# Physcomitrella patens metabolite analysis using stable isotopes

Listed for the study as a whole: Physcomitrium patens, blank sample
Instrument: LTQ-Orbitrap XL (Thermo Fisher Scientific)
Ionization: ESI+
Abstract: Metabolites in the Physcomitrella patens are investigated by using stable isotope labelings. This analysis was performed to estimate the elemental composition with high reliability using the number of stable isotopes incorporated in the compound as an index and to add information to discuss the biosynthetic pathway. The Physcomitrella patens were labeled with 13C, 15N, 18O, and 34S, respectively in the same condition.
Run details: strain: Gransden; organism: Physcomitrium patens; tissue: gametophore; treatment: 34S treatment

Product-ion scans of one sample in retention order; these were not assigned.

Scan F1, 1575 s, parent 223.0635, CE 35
207.052/100
208.130/20
209.133/10

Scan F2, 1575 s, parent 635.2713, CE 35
468.211/5
617.183/100

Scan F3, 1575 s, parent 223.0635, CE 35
183.022/12
207.182/9
208.129/100
209.996/10

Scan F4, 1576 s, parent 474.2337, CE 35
173.219/31
191.179/100
209.128/41
249.007/5
411.052/8
429.007/6
432.688/7
438.005/15
438.865/46
456.204/55
456.966/77
465.328/6

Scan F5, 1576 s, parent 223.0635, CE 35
184.022/4
209.047/100
211.034/10

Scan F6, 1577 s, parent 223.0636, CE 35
207.096/100
208.115/18
209.074/10

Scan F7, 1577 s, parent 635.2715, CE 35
468.249/4
617.254/100

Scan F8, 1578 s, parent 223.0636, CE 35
182.944/12
207.064/6
208.097/100
210.025/10

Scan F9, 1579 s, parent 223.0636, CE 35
209.058/100
211.054/10

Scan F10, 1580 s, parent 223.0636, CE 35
207.110/100
208.114/19
209.052/9

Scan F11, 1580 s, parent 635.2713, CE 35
468.260/6
617.209/100

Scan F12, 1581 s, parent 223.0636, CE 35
182.949/13
207.162/8
208.115/100
210.117/10

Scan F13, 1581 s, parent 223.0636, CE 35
184.066/4
209.067/100
211.130/9

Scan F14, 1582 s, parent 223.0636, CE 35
207.047/100
208.090/20
209.055/9

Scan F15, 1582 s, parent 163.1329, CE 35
89.107/33
101.004/9
107.034/100
145.145/5

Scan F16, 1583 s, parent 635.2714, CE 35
468.311/6
617.198/100

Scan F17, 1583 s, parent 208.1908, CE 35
138.066/11
152.199/5
162.089/5
163.210/4
164.847/4
167.039/38
184.927/9
190.095/8
191.159/12
192.042/100
193.003/69
194.082/19

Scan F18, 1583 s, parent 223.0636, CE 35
182.937/12
207.236/7
208.093/100
209.999/11

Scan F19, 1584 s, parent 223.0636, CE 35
207.062/100
208.063/20
209.081/10

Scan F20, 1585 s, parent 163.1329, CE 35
89.040/33
101.116/8
107.143/100
145.107/5

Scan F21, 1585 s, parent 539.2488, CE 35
255.272/5
273.273/25
291.095/100
521.132/11

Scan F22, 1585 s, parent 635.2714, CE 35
468.171/6
617.240/100

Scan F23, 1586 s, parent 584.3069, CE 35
273.191/14
291.090/93
521.072/9
538.828/100

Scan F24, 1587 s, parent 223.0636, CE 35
207.069/100
208.055/20
209.075/11

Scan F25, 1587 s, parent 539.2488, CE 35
197.200/8
207.179/4
255.272/6
273.148/26
291.163/100
521.068/14

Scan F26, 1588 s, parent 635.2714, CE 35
468.240/7
617.261/100

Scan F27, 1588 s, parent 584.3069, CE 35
273.228/15
291.116/100
520.938/10
538.287/9
538.999/98

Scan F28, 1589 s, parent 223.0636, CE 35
207.059/100
208.090/19
209.031/10

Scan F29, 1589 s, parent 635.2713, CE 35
468.265/6
617.167/100

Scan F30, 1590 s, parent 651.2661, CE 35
277.281/5
414.232/34
496.186/10
514.104/19
605.181/7
633.279/100
